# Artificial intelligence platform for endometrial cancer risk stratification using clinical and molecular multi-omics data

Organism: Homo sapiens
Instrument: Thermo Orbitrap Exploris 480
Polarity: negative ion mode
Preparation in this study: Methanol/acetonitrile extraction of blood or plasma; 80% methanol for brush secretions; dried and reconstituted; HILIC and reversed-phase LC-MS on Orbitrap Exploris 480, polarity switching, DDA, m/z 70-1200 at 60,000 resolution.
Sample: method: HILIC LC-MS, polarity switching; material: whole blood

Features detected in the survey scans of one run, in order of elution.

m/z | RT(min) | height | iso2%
423.993 | 6.19 | 1.7e6 | 20
521.970 | 6.19 | 1.3e6 | 32
619.947 | 6.19 | 8.6e5 | -
757.859 | 6.19 | 7.3e5 | -
461.949 | 6.19 | 6.4e5 | -
314.005 | 6.19 | 6.3e5 | -
168.018 | 6.19 | 6.2e5 | -
659.880 | 6.19 | 5.6e5 | -
547.915 | 6.19 | 5.2e5 | -
326.016 | 6.19 | 5.0e5 | -
413.980 | 6.19 | 5.0e5 | -
759.857 | 6.19 | 4.6e5 | -
130.062 | 6.21 | 5.2e6 | -
228.039 | 6.21 | 4.2e6 | 8
265.995 | 6.21 | 1.3e6 | -
218.026 | 6.21 | 8.5e5 | -
363.972 | 6.21 | 8.3e5 | -
717.923 | 6.21 | 5.4e5 | -
924.698 | 6.22 | 8.2e5 | 36
646.800 | 6.22 | 8.1e5 | -
548.823 | 6.22 | 5.5e5 | -
156.984 | 6.23 | 1.4e6 | -
393.883 | 6.23 | 7.4e5 | -
826.722 | 6.23 | 6.5e5 | 30
491.860 | 6.23 | 5.7e5 | -
296.901 | 6.24 | 1.3e6 | -
322.020 | 6.26 | 4.6e5 | -
282.086 | 6.28 | 4.4e5 | -
309.171 | 6.29 | 5.6e5 | -
294.903 | 6.30 | 5.9e6 | -
116.072 | 6.30 | 1.5e6 | -
172.073 | 6.30 | 7.9e5 | -
546.823 | 6.30 | 7.3e5 | -
271.070 | 6.30 | 6.5e5 | -
174.096 | 6.30 | 6.5e5 | -
726.745 | 6.30 | 5.0e5 | 59
146.082 | 6.32 | 1.6e6 | -
220.119 | 6.32 | 1.4e6 | -
173.093 | 6.33 | 8.2e6 | -
119.017 | 6.33 | 1.6e6 | -
221.031 | 6.33 | 1.2e6 | -
327.181 | 6.34 | 7.8e5 | -
236.957 | 6.34 | 6.9e5 | -
308.099 | 6.34 | 6.6e5 | -
879.894 | 6.34 | 6.4e5 | -
348.070 | 6.34 | 6.0e5 | -
172.002 | 6.35 | 3.5e6 | 8
231.039 | 6.35 | 1.8e6 | -
201.124 | 6.35 | 1.5e6 | -
603.845 | 6.35 | 7.0e5 | -
701.822 | 6.35 | 6.8e5 | -
201.028 | 6.35 | 6.0e5 | -
367.956 | 6.35 | 4.8e5 | -
703.820 | 6.35 | 4.6e5 | -
187.013 | 6.36 | 1.5e6 | -
179.056 | 6.36 | 1.2e6 | -
132.868 | 6.36 | 1.0e6 | -
252.892 | 6.36 | 6.4e5 | -
202.012 | 6.36 | 6.0e5 | -
250.093 | 6.36 | 5.4e5 | -
130.051 | 6.39 | 9.4e5 | -
350.869 | 6.39 | 9.2e5 | -
134.047 | 6.39 | 8.1e5 | -
132.067 | 6.39 | 5.9e5 | -
121.030 | 6.39 | 4.5e5 | -
223.013 | 6.40 | 2.0e6 | 8
236.861 | 6.40 | 9.5e5 | -
320.990 | 6.40 | 9.4e5 | -
407.891 | 6.40 | 7.1e5 | -
341.109 | 6.40 | 4.8e5 | -
141.067 | 6.41 | 7.6e6 | -
165.040 | 6.41 | 3.5e6 | -
135.030 | 6.41 | 2.3e6 | -
164.039 | 6.41 | 2.3e6 | -
349.031 | 6.41 | 1.2e6 | -
131.035 | 6.41 | 1.1e6 | -
159.078 | 6.41 | 1.1e6 | -
277.993 | 6.41 | 1.0e6 | -
280.104 | 6.41 | 8.6e5 | -
129.019 | 6.41 | 7.5e5 | -
139.026 | 6.41 | 7.4e5 | -
99.009 | 6.41 | 7.1e5 | -
418.967 | 6.41 | 6.1e5 | -
115.004 | 6.41 | 5.3e5 | -
159.030 | 6.41 | 5.2e5 | -
239.044 | 6.41 | 5.1e5 | -
375.971 | 6.41 | 4.7e5 | -
309.914 | 6.41 | 4.6e5 | -
177.041 | 6.41 | 4.4e5 | -
165.005 | 6.42 | 3.9e6 | -
185.057 | 6.42 | 2.8e6 | -
182.032 | 6.42 | 2.1e6 | -
241.023 | 6.42 | 2.0e6 | -
240.038 | 6.42 | 1.7e6 | -
224.079 | 6.42 | 1.1e6 | -
134.865 | 6.42 | 4.9e5 | -
167.021 | 6.43 | 5.1e5 | -
252.952 | 6.44 | 2.1e6 | 17
468.985 | 6.44 | 6.5e5 | -
334.838 | 6.44 | 4.4e5 | -
